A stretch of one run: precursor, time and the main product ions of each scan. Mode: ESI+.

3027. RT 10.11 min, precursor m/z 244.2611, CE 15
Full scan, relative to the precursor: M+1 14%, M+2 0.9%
| m/z | rel. int. |
|---|---|
| 83.0790 | 100 |
| 142.8672 | 26 |
| 143.0763 | 16 |
| 159.0770 | 16 |
| 163.0939 | 24 |
| 170.0501 | 23 |
| 185.1289 | 26 |
| 204.0872 | 18 |
| 204.8257 | 20 |
| 210.2219 | 94 |
| 218.0762 | 48 |
| 226.2458 | 31 |
| 226.2516 | 17 |
| 229.0612 | 15 |
| 244.2625 | 37 |

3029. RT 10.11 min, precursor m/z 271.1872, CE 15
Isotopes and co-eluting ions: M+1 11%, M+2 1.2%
| m/z | rel. int. |
|---|---|
| 84.9541 | 23 |
| 116.9627 | 13 |
| 117.0537 | 17 |
| 133.8958 | 38 |
| 141.0616 | 15 |
| 147.1097 | 17 |
| 151.9119 | 19 |
| 155.8571 | 55 |
| 160.0794 | 74 |
| 165.0147 | 33 |
| 170.1043 | 13 |
| 185.8641 | 18 |
| 186.1356 | 46 |
| 189.0963 | 30 |
| 194.0650 | 14 |
| 199.1439 | 34 |
| 201.0985 | 48 |
| 247.1343 | 15 |
| 269.1495 | 100 |
| 271.1847 | 56 |

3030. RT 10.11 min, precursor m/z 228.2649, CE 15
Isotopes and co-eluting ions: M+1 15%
| m/z | rel. int. |
|---|---|
| 94.0687 | 29 |
| 99.0033 | 11 |
| 117.0642 | 43 |
| 131.0379 | 13 |
| 161.0876 | 26 |
| 164.0390 | 15 |
| 183.1085 | 16 |
| 189.1098 | 20 |
| 190.0689 | 31 |
| 213.0786 | 12 |
| 228.2646 | 100 |

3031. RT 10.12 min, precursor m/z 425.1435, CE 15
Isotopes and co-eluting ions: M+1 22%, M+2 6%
| m/z | rel. int. |
|---|---|
| 85.1018 | 2 |
| 136.9169 | 2 |
| 140.8705 | 3 |
| 199.0247 | 2 |
| 224.8143 | 4 |
| 230.0163 | 6 |
| 242.2196 | 2 |
| 247.2365 | 2 |
| 315.9313 | 2 |
| 387.0541 | 1 |
| 387.2034 | 4 |
| 406.1860 | 3 |
| 409.2267 | 3 |
| 425.1426 | 100 |

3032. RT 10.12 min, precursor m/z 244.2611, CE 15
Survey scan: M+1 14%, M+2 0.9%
| m/z | rel. int. |
|---|---|
| 79.0489 | 43 |
| 113.9531 | 31 |
| 119.0517 | 55 |
| 121.0807 | 59 |
| 135.0584 | 51 |
| 152.9945 | 47 |
| 160.0683 | 45 |
| 197.0899 | 76 |
| 202.0127 | 92 |
| 226.2515 | 100 |
| 226.9818 | 88 |

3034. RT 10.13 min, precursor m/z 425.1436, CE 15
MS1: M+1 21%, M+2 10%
| m/z | rel. int. |
|---|---|
| 70.9504 | 3 |
| 80.0686 | 3 |
| 81.0023 | 2 |
| 140.0830 | 3 |
| 164.8754 | 4 |
| 165.7988 | 2 |
| 208.0863 | 3 |
| 226.0663 | 3 |
| 241.0848 | 3 |
| 241.8864 | 2 |
| 255.2034 | 2 |
| 258.8758 | 5 |
| 265.9156 | 3 |
| 271.8296 | 3 |
| 283.7025 | 3 |
| 299.7115 | 2 |
| 302.7470 | 3 |
| 304.9070 | 4 |
| 312.1762 | 3 |
| 318.7360 | 4 |
| 324.7455 | 5 |
| 330.9823 | 3 |
| 336.0536 | 5 |
| 346.8273 | 2 |
| 355.0613 | 2 |
| 355.9232 | 4 |
| 356.2483 | 3 |
| 357.1902 | 3 |
| 360.3957 | 4 |
| 371.2845 | 3 |
| 377.7942 | 5 |
| 377.9344 | 5 |
| 382.9263 | 3 |
| 386.7383 | 2 |
| 393.8714 | 2 |
| 425.1436 | 100 |

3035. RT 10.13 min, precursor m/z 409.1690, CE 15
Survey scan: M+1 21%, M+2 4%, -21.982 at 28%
| m/z | rel. int. |
|---|---|
| 129.0941 | 1 |
| 130.9131 | 1 |
| 154.1482 | 1 |
| 206.0921 | 2 |
| 262.2202 | 1 |
| 282.1141 | 1 |
| 289.1067 | 1 |
| 293.0626 | 1 |
| 293.0744 | 1 |
| 300.9223 | 1 |
| 302.8192 | 1 |
| 303.9080 | 1 |
| 324.2768 | 1 |
| 324.7612 | 1 |
| 326.1378 | 1 |
| 328.7991 | 1 |
| 366.7558 | 1 |
| 368.2567 | 1 |
| 373.4267 | 1 |
| 400.7769 | 1 |
| 409.1686 | 100 |

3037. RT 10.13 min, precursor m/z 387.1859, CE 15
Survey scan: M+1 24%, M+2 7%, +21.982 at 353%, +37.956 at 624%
| m/z | rel. int. |
|---|---|
| 71.9314 | 3 |
| 76.9405 | 2 |
| 77.0304 | 5 |
| 79.0465 | 8 |
| 103.0473 | 8 |
| 105.0627 | 100 |
| 106.0655 | 8 |
| 130.9573 | 5 |
| 179.0269 | 3 |
| 217.0436 | 3 |
| 226.0483 | 3 |
| 255.0675 | 2 |
| 260.8066 | 3 |
| 272.8268 | 3 |
| 276.0264 | 2 |
| 282.0593 | 4 |
| 309.0150 | 3 |
| 324.8518 | 4 |
| 382.3192 | 2 |
| 384.7702 | 5 |
| 387.1853 | 3 |

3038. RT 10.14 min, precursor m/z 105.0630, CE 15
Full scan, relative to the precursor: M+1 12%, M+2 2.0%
| m/z | rel. int. |
|---|---|
| 55.2287 | 100 |

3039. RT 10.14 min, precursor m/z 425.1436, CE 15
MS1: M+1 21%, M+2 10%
| m/z | rel. int. |
|---|---|
| 171.0017 | 7 |
| 175.9322 | 2 |
| 182.9140 | 3 |
| 190.9192 | 3 |
| 192.9053 | 3 |
| 220.0161 | 1 |
| 252.1108 | 2 |
| 254.0628 | 4 |
| 266.8400 | 2 |
| 266.9583 | 2 |
| 268.7970 | 2 |
| 269.9786 | 2 |
| 303.1979 | 3 |
| 309.0688 | 2 |
| 313.1428 | 2 |
| 327.9608 | 2 |
| 383.4185 | 4 |
| 384.1312 | 2 |
| 386.2083 | 2 |
| 398.7188 | 6 |
| 425.1442 | 100 |

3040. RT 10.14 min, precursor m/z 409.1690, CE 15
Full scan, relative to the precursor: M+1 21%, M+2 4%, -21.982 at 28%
| m/z | rel. int. |
|---|---|
| 128.8631 | 1 |
| 212.0684 | 1 |
| 227.0961 | 1 |
| 239.2692 | 1 |
| 251.0877 | 1 |
| 256.8183 | 1 |
| 277.7957 | 1 |
| 289.1086 | 1 |
| 291.0533 | 1 |
| 310.8326 | 1 |
| 320.8068 | 1 |
| 324.7219 | 1 |
| 327.0755 | 1 |
| 327.2257 | 1 |
| 328.8105 | 1 |
| 336.3921 | 3 |
| 352.1635 | 1 |
| 367.8791 | 1 |
| 370.4022 | 2 |
| 372.1626 | 2 |
| 378.8732 | 1 |
| 383.3636 | 1 |
| 393.8195 | 1 |
| 409.1683 | 100 |

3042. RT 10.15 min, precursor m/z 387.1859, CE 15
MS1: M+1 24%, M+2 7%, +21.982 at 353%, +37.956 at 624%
| m/z | rel. int. |
|---|---|
| 77.0313 | 4 |
| 79.0490 | 4 |
| 103.0428 | 2 |
| 103.0476 | 13 |
| 103.0520 | 2 |
| 105.0633 | 100 |
| 105.1086 | 2 |
| 106.0654 | 7 |
| 108.9679 | 4 |
| 149.0169 | 4 |
| 179.0327 | 2 |
| 181.0416 | 5 |
| 189.8394 | 4 |
| 212.8234 | 2 |
| 215.1065 | 5 |
| 227.0549 | 3 |
| 240.0940 | 2 |
| 268.8414 | 2 |
| 275.0626 | 4 |
| 307.0674 | 2 |
| 315.8348 | 2 |

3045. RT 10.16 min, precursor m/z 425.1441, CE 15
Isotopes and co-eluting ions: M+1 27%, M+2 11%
| m/z | rel. int. |
|---|---|
| 98.0963 | 8 |
| 103.9457 | 13 |
| 113.9093 | 9 |
| 132.8224 | 9 |
| 133.8610 | 7 |
| 139.0017 | 12 |
| 181.8176 | 7 |
| 193.0747 | 7 |
| 205.1930 | 13 |
| 210.1633 | 11 |
| 230.1352 | 10 |
| 233.1455 | 6 |
| 243.0095 | 11 |
| 258.8420 | 8 |
| 259.1317 | 9 |
| 270.7788 | 9 |
| 275.0228 | 7 |
| 298.2835 | 7 |
| 308.3017 | 9 |
| 312.7526 | 12 |
| 313.2887 | 7 |
| 314.3745 | 10 |
| 321.7784 | 8 |
| 324.3123 | 10 |
| 326.1143 | 9 |
| 343.3149 | 7 |
| 359.1104 | 9 |
| 369.2100 | 13 |
| 370.0555 | 9 |
| 382.4673 | 8 |
| 394.2406 | 9 |
| 398.2151 | 15 |
| 413.7803 | 7 |
| 423.1195 | 12 |
| 425.1412 | 100 |
| 425.1496 | 58 |

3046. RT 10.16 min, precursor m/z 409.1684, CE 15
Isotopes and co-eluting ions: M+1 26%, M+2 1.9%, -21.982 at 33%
| m/z | rel. int. |
|---|---|
| 59.0447 | 2 |
| 64.0334 | 1 |
| 124.0740 | 2 |
| 130.0239 | 1 |
| 135.8207 | 3 |
| 155.8817 | 5 |
| 157.0465 | 5 |
| 168.8607 | 1 |
| 224.0416 | 1 |
| 244.1593 | 3 |
| 253.7747 | 1 |
| 259.0731 | 2 |
| 264.9729 | 1 |
| 267.1626 | 1 |
| 282.1216 | 1 |
| 318.7277 | 1 |
| 319.1804 | 1 |
| 335.9118 | 1 |
| 352.2456 | 4 |
| 352.3907 | 1 |
| 352.7411 | 2 |
| 356.0474 | 2 |
| 357.4206 | 1 |
| 390.4118 | 1 |
| 409.1676 | 100 |

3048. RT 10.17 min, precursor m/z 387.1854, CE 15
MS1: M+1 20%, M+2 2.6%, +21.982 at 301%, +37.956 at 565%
| m/z | rel. int. |
|---|---|
| 55.0461 | 5 |
| 73.0217 | 5 |
| 91.0466 | 4 |
| 103.0380 | 7 |
| 103.0477 | 7 |
| 105.0627 | 100 |
| 106.0656 | 16 |
| 106.0689 | 4 |
| 107.0780 | 6 |
| 111.0392 | 6 |
| 119.0426 | 3 |
| 121.0056 | 4 |
| 135.0736 | 4 |
| 136.9820 | 3 |
| 174.0946 | 9 |
| 179.0255 | 3 |
| 190.0647 | 4 |
| 193.8413 | 4 |
| 193.9043 | 3 |
| 203.0797 | 18 |
| 205.8731 | 3 |
| 209.1376 | 4 |
| 215.8357 | 3 |
| 218.1995 | 7 |
| 224.2271 | 8 |
| 251.2418 | 4 |
| 260.8874 | 6 |
| 305.8983 | 6 |

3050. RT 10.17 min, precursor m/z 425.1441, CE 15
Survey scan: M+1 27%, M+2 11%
| m/z | rel. int. |
|---|---|
| 206.1047 | 22 |
| 265.7359 | 4 |
| 266.9096 | 10 |
| 294.9899 | 6 |
| 301.1482 | 6 |
| 309.0123 | 11 |
| 309.1525 | 3 |
| 345.1146 | 10 |
| 361.3989 | 10 |
| 378.0888 | 4 |
| 416.1365 | 7 |
| 425.1447 | 100 |

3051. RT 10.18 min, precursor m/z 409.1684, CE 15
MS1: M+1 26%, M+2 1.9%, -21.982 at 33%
| m/z | rel. int. |
|---|---|
| 105.0622 | 2 |
| 126.9739 | 1 |
| 140.8652 | 2 |
| 161.0928 | 4 |
| 174.0811 | 1 |
| 181.0181 | 2 |
| 191.8065 | 1 |
| 253.3122 | 1 |
| 256.8149 | 1 |
| 306.8556 | 4 |
| 308.0945 | 2 |
| 317.9608 | 2 |
| 367.2842 | 1 |
| 367.9351 | 2 |
| 396.7114 | 1 |
| 409.1685 | 100 |

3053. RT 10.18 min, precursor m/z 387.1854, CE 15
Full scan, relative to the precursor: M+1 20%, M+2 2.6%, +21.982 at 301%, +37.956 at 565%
| m/z | rel. int. |
|---|---|
| 91.0467 | 23 |
| 105.0617 | 100 |
| 113.9916 | 17 |
| 119.0421 | 32 |
| 137.0039 | 29 |
| 148.1401 | 22 |
| 167.0817 | 17 |
| 172.8417 | 21 |
| 179.0260 | 20 |
| 195.0271 | 34 |
| 252.0754 | 18 |
| 260.1117 | 33 |
| 269.1058 | 19 |
| 287.8342 | 15 |
| 329.2845 | 16 |
| 371.1854 | 39 |

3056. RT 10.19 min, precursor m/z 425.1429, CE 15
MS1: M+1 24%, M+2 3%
| m/z | rel. int. |
|---|---|
| 62.0092 | 44 |
| 81.0572 | 100 |
| 87.8739 | 56 |
| 118.0740 | 41 |
| 132.1640 | 83 |
| 151.0459 | 76 |
| 154.0396 | 50 |
| 160.8804 | 40 |
| 174.1689 | 93 |
| 178.9041 | 40 |
| 195.0211 | 46 |
| 208.0075 | 41 |
| 220.0308 | 43 |
| 226.9211 | 56 |
| 232.9919 | 76 |
| 237.7389 | 54 |
| 266.0521 | 56 |
| 269.0446 | 70 |
| 275.7176 | 41 |
| 284.0302 | 59 |
| 297.0994 | 46 |
| 297.8646 | 79 |
| 309.3811 | 56 |
| 310.0114 | 44 |
| 310.8381 | 57 |
| 314.3681 | 43 |
| 319.1421 | 43 |
| 319.3457 | 64 |
| 338.2551 | 51 |
| 348.1863 | 60 |
| 355.2876 | 61 |
| 364.7487 | 41 |
| 391.0848 | 76 |
| 412.0747 | 63 |
| 417.4527 | 47 |
| 425.1375 | 62 |

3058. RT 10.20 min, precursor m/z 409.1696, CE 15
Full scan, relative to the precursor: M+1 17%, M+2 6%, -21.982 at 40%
| m/z | rel. int. |
|---|---|
| 56.9046 | 6 |
| 97.0211 | 18 |
| 125.9105 | 12 |
| 137.0670 | 5 |
| 182.1028 | 13 |
| 199.9471 | 30 |
| 205.0990 | 14 |
| 211.8277 | 5 |
| 225.7733 | 10 |
| 243.8816 | 15 |
| 251.9373 | 8 |
| 266.9579 | 7 |
| 282.0628 | 7 |
| 344.8191 | 11 |
| 349.9644 | 14 |
| 364.7681 | 9 |
| 370.2047 | 8 |
| 371.2003 | 7 |
| 409.1683 | 100 |

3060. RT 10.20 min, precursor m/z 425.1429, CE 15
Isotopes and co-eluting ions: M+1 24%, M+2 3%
| m/z | rel. int. |
|---|---|
| 95.0784 | 25 |
| 109.9741 | 42 |
| 154.9757 | 51 |
| 163.1038 | 20 |
| 184.0156 | 49 |
| 195.8155 | 41 |
| 199.0294 | 20 |
| 211.0943 | 56 |
| 243.7844 | 35 |
| 277.1058 | 27 |
| 318.2458 | 20 |
| 327.8067 | 24 |
| 330.8196 | 68 |
| 344.8354 | 28 |
| 346.9330 | 41 |
| 352.2796 | 31 |
| 355.7670 | 39 |
| 397.2798 | 55 |
| 425.1428 | 100 |

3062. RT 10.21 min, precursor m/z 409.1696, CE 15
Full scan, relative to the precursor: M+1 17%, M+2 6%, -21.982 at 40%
| m/z | rel. int. |
|---|---|
| 77.0322 | 5 |
| 117.0644 | 5 |
| 141.0625 | 3 |
| 171.0048 | 13 |
| 179.0490 | 12 |
| 189.7928 | 3 |
| 212.8234 | 4 |
| 247.9708 | 4 |
| 251.0132 | 3 |
| 279.0960 | 6 |
| 279.1202 | 7 |
| 284.0339 | 6 |
| 330.8116 | 4 |
| 348.8155 | 7 |
| 349.9379 | 4 |
| 368.8024 | 5 |
| 369.2015 | 12 |
| 372.1586 | 5 |
| 409.1657 | 100 |

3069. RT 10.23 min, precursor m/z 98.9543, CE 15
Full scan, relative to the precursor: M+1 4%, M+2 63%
| m/z | rel. int. |
|---|---|
| 85.4325 | 100 |
| 91.3483 | 75 |

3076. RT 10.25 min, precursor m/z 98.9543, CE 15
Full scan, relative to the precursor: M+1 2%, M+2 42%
| m/z | rel. int. |
|---|---|
| 97.7409 | 100 |

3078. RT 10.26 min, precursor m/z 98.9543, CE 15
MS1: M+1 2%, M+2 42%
| m/z | rel. int. |
|---|---|
| 50.0905 | 100 |

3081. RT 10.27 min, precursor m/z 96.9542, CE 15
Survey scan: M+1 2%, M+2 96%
| m/z | rel. int. |
|---|---|
| 89.9150 | 100 |

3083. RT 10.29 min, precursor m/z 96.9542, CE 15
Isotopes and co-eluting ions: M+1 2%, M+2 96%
| m/z | rel. int. |
|---|---|
| 72.8172 | 100 |

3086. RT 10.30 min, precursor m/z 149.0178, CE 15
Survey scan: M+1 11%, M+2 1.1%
| m/z | rel. int. |
|---|---|
| 62.4965 | 61 |
| 108.0753 | 34 |
| 112.2879 | 26 |
| 121.0230 | 35 |
| 149.0193 | 100 |

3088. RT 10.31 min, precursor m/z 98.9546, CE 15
| m/z | rel. int. |
|---|---|
| 52.0507 | 100 |

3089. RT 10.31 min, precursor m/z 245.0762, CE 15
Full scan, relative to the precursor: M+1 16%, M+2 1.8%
| m/z | rel. int. |
|---|---|
| 107.0525 | 64 |
| 123.0755 | 92 |
| 156.1689 | 38 |
| 161.0883 | 100 |
| 169.0937 | 79 |
| 173.0761 | 77 |
| 184.0864 | 51 |
| 186.1414 | 41 |
| 189.9042 | 51 |
| 201.0399 | 62 |
| 204.1278 | 36 |
| 204.1925 | 51 |
| 233.0874 | 56 |
| 245.0781 | 49 |

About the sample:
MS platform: Waters SYNAPT G2-S
